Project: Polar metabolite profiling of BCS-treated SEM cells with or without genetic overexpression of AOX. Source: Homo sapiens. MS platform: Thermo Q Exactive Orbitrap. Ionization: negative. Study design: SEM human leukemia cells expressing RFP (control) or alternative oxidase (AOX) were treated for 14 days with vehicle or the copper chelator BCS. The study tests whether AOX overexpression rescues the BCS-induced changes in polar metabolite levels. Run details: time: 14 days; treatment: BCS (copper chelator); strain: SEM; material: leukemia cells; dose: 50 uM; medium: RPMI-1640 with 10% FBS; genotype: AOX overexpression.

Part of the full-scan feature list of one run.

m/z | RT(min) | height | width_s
256.926 | 18.57 | 7.0e4 | 4
276.853 | 18.60 | 1.4e6 | 17
222.885 | 18.60 | 5.6e5 | 17
398.792 | 18.60 | 3.6e5 | 16
194.908 | 18.60 | 2.2e5 | 20
520.729 | 18.60 | 1.2e5 | 10
580.694 | 18.60 | 6.6e4 | 15
602.676 | 18.62 | 1.1e5 | 10
536.702 | 18.62 | 1.0e5 | 17
358.799 | 18.62 | 7.0e5 | 18
480.737 | 18.62 | 2.8e5 | 14
74.968 | 18.62 | 1.6e5 | 23
221.891 | 18.62 | 8.8e4 | 17
98.949 | 18.62 | 6.9e4 | 15
538.700 | 18.62 | 6.1e4 | 13
320.844 | 18.65 | 1.4e5 | 18
618.652 | 18.65 | 9.3e4 | 23
141.974 | 18.65 | 9.0e4 | 26
114.980 | 18.65 | 7.4e4 | 26
338.816 | 18.67 | 9.1e4 | 14
596.668 | 18.67 | 7.0e4 | 22
198.905 | 18.67 | 1.4e6 | 19
154.915 | 18.67 | 1.3e6 | 19
292.827 | 18.67 | 9.2e5 | 14
414.766 | 18.67 | 3.6e5 | 20
156.913 | 18.67 | 2.0e5 | 19
498.709 | 18.67 | 1.1e5 | 22
436.773 | 18.67 | 1.0e5 | 14
634.626 | 18.67 | 7.7e4 | 20
119.002 | 18.67 | 7.6e4 | 25
177.931 | 18.67 | 7.5e4 | 17
216.916 | 18.67 | 6.9e4 | 19
298.862 | 18.67 | 6.6e4 | 19
474.729 | 18.67 | 6.3e4 | 19
458.755 | 18.67 | 6.2e4 | 19
196.926 | 18.67 | 6.2e4 | 17
374.773 | 18.69 | 4.6e5 | 15
95.986 | 18.70 | 1.4e6 | 25
139.975 | 18.70 | 1.1e6 | 25
336.817 | 18.70 | 3.1e5 | 15
496.711 | 18.70 | 2.5e5 | 22
97.984 | 18.70 | 1.0e5 | 25
430.740 | 18.72 | 1.5e5 | 20
512.685 | 18.72 | 1.3e5 | 19
432.738 | 18.72 | 7.1e4 | 17
552.677 | 18.72 | 7.1e4 | 20
162.947 | 18.72 | 1.4e5 | 26
118.964 | 18.72 | 6.1e4 | 25
244.906 | 18.75 | 5.8e5 | 3
310.877 | 18.75 | 2.2e5 | 5
188.939 | 18.75 | 2.1e5 | 5
366.844 | 18.75 | 1.7e5 | 4
448.789 | 18.75 | 1.6e5 | 3
432.816 | 18.75 | 8.8e4 | 6
504.755 | 18.75 | 8.0e4 | 3
514.683 | 18.78 | 6.2e4 | 14
94.993 | 18.83 | 2.8e5 | 40
244.906 | 18.85 | 5.8e5 | 3
326.852 | 18.85 | 3.0e5 | 3
366.844 | 18.85 | 2.0e5 | 5
448.789 | 18.85 | 1.0e5 | 3
147.030 | 18.90 | 3.1e5 | 36
99.009 | 18.93 | 3.0e5 | 17
112.988 | 19.01 | 7.6e4 | 11
89.024 | 19.04 | 5.7e5 | 8
116.928 | 19.06 | 3.3e5 | 9
244.906 | 19.08 | 2.0e5 | 28
326.852 | 19.08 | 1.6e5 | 18
366.844 | 19.08 | 9.2e4 | 16
416.842 | 19.08 | 9.0e4 | 5
432.816 | 19.08 | 7.7e4 | 14
294.904 | 19.08 | 7.3e4 | 6
448.789 | 19.08 | 6.9e4 | 14
111.009 | 19.11 | 4.2e5 | 33
94.993 | 19.11 | 3.4e5 | 28
101.024 | 19.17 | 2.3e5 | 97
116.928 | 19.19 | 4.5e5 | 8
99.009 | 19.22 | 3.0e5 | 20
89.024 | 19.24 | 6.0e5 | 8
112.988 | 19.27 | 6.9e4 | 11
116.928 | 19.30 | 5.0e5 | 13
310.877 | 19.35 | 1.5e5 | 35
350.870 | 19.35 | 1.0e5 | 24
400.868 | 19.35 | 8.0e4 | 3
416.841 | 19.35 | 7.5e4 | 11
89.024 | 19.40 | 6.4e5 | 8
111.009 | 19.50 | 4.4e5 | 22
112.988 | 19.50 | 7.8e4 | 9
94.993 | 19.56 | 3.7e5 | 17
112.988 | 19.61 | 6.8e4 | 5
91.022 | 19.63 | 1.6e6 | 8
112.988 | 19.76 | 6.6e4 | 9
